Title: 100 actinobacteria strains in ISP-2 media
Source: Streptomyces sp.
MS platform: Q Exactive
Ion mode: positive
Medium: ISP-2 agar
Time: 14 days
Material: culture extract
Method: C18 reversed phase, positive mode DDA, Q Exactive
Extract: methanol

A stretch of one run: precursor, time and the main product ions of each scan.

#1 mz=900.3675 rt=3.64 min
528.141:999 900.367:624 882.356:517 398.076:439 529.146:317 511.114:285 613.232:271 381.073:242 585.239:133 595.221:132 883.358:119 612.225:68 864.343:63 381.146:55

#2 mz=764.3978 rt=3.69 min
764.398:999 380.135:743 433.162:438 746.387:178 451.172:165 277.155:124 363.109:118 381.139:85 489.234:82 489.131:74 728.377:73 326.171:58 180.102:53 434.123:51

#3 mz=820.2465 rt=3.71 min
528.141:999 398.076:554 342.062:426 346.025:338 381.073:328 511.113:281 529.147:271 820.247:270 533.111:162 532.104:151 514.093:135 802.236:99 327.075:95 325.060:89

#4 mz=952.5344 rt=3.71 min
340.187:999 227.103:899 286.176:854 568.298:610 409.208:395 197.128:393 554.282:369 522.292:321 625.355:299 399.261:254 639.372:212 550.288:202 453.271:201 667.364:183

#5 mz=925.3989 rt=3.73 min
434.123:999 925.398:645 463.150:518 528.142:336 435.128:132 907.384:124 610.269:123 832.344:117 464.152:110 638.263:103 416.112:102 908.377:97 376.132:93 446.123:92

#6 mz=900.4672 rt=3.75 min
358.197:999 227.103:481 395.156:469 412.183:286 223.108:151 430.193:148 343.161:138 199.108:119 525.267:116 480.246:109 471.282:106 543.277:99 359.201:98 384.188:91

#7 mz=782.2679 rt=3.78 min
528.142:999 398.076:673 782.268:533 381.073:421 342.062:381 511.114:366 467.138:339 495.133:302 529.147:296 764.258:136 327.075:122 287.020:110 325.060:99 309.052:86

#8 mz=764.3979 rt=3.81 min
764.398:999 380.135:671 433.162:370 451.172:155 363.109:108 746.387:75 381.139:66 434.165:41 522.209:40 747.389:21 362.125:20 452.175:19 728.378:18 489.235:18

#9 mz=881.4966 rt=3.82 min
340.187:999 227.103:716 215.139:511 568.298:435 409.208:314 522.292:246 554.281:239 328.223:182 554.319:182 639.371:150 453.271:142 667.366:124 550.287:123 244.129:98

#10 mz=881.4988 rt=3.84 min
340.187:999 227.103:726 215.139:532 568.298:461 409.208:303 522.292:254 554.281:240 554.319:188 328.223:178 639.371:161 453.270:137 550.287:131 667.366:123 455.214:113

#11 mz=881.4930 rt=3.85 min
340.187:999 227.103:752 215.139:531 568.298:461 409.208:295 522.292:246 554.282:222 328.223:169 639.372:164 554.320:159 453.270:146 434.123:116 550.287:116 667.367:104

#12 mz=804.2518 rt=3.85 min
528.141:999 804.252:730 398.076:653 342.062:496 381.073:422 511.113:379 489.122:378 517.117:311 529.147:269 786.242:171 331.037:169 287.020:164 325.059:143 287.047:137

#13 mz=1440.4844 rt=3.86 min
804.252:999 528.141:443 434.123:214 463.150:114 398.076:109 786.242:86 805.255:85 529.148:76 511.113:64 342.062:61 517.117:57 637.240:54 381.073:54 489.122:44

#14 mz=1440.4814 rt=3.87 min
804.253:999 528.141:470 434.123:235 463.150:123 805.255:98 398.076:96 786.243:88 529.148:81 342.062:63 511.113:60 381.073:58 637.239:51 583.136:45 517.117:43

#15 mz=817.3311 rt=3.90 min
489.131:999 817.331:587 530.195:297 490.136:240 799.320:176 355.131:163 502.200:153 398.076:124 325.059:103 342.062:96 383.126:79 800.322:63 503.205:59 531.197:53

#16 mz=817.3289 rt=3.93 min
489.131:999 817.331:673 530.195:245 799.320:196 490.136:183 502.200:163 355.132:140 342.062:100 325.059:96 398.075:94 501.193:69 383.127:69 529.187:43 159.092:42

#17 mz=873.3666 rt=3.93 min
838.330:999 528.141:598 839.334:265 529.146:166 398.076:134 381.073:80 856.341:63 820.321:60 511.112:59 569.205:57 551.195:51 342.062:45 523.200:41 617.213:34

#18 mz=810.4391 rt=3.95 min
810.439:999 426.177:398 479.204:241 792.429:171 497.214:98 409.150:86 427.180:52 793.432:49 412.162:39 764.434:39 774.418:33 480.207:31 433.198:31 465.189:29

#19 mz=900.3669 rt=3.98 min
528.141:999 900.367:750 398.076:377 613.232:312 529.147:285 882.357:231 381.073:208 511.113:203 585.237:155 612.224:118 584.229:73 325.059:58 864.346:54 883.358:51

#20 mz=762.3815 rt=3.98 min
762.382:999 380.135:765 433.162:459 451.172:209 363.109:129 381.138:82 159.092:66 434.166:54 744.373:49 522.209:41 131.082:33 362.125:32 452.176:26 289.151:24

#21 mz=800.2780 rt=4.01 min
528.141:999 800.279:841 398.076:626 342.062:568 511.113:399 381.073:388 513.143:370 485.149:369 529.147:244 782.268:195 327.061:179 299.069:179 287.020:149 283.074:144

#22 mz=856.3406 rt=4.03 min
528.141:999 856.341:665 398.076:440 569.206:346 529.147:271 381.073:257 511.113:237 838.330:210 541.210:175 355.132:152 342.062:82 367.131:74 325.059:68 383.126:68

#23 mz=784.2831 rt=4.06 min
528.141:999 398.076:692 784.285:654 511.114:437 342.062:410 381.074:381 469.154:326 529.148:300 497.148:287 766.276:152 512.119:136 325.059:124 327.075:117 287.020:91

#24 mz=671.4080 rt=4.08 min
427.230:999 399.235:880 242.150:738 409.219:728 314.146:702 522.303:639 245.186:572 186.087:536 382.208:530 512.319:498 243.109:369 325.187:364 424.255:358 495.292:352

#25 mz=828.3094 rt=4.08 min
528.141:999 398.076:563 828.308:329 381.073:321 499.188:316 511.114:301 529.147:246 342.062:214 728.223:137 500.190:126 541.175:124 413.090:101 399.078:91 326.066:84

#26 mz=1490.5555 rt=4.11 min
856.341:999 528.141:573 434.123:215 838.331:141 569.206:123 398.076:117 857.344:104 529.148:87 463.150:82 635.224:66 511.113:58 381.073:57 541.211:35 155.070:32

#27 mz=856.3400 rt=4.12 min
528.142:999 856.341:613 398.076:474 569.206:361 381.073:280 529.147:274 511.113:260 838.330:184 541.211:173 355.132:126 342.062:88 383.126:67 367.131:63 325.059:61

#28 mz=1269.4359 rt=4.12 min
434.124:999 463.150:415 635.224:250 155.070:139 416.113:139 137.060:91 446.123:87 435.127:76 464.153:35 636.228:34 321.076:28 111.044:26 417.095:25 398.102:23

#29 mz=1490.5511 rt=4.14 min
856.341:999 528.142:633 434.124:214 569.206:123 838.330:119 398.076:118 529.148:113 857.343:101 463.150:97 635.225:77 511.113:70 381.073:55 855.339:42 416.113:39

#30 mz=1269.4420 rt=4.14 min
434.124:999 463.150:417 435.127:258 635.224:219 155.070:156 416.113:147 464.153:125 636.227:94 137.060:91 446.123:89 111.044:35 417.117:29 321.076:27 398.102:26
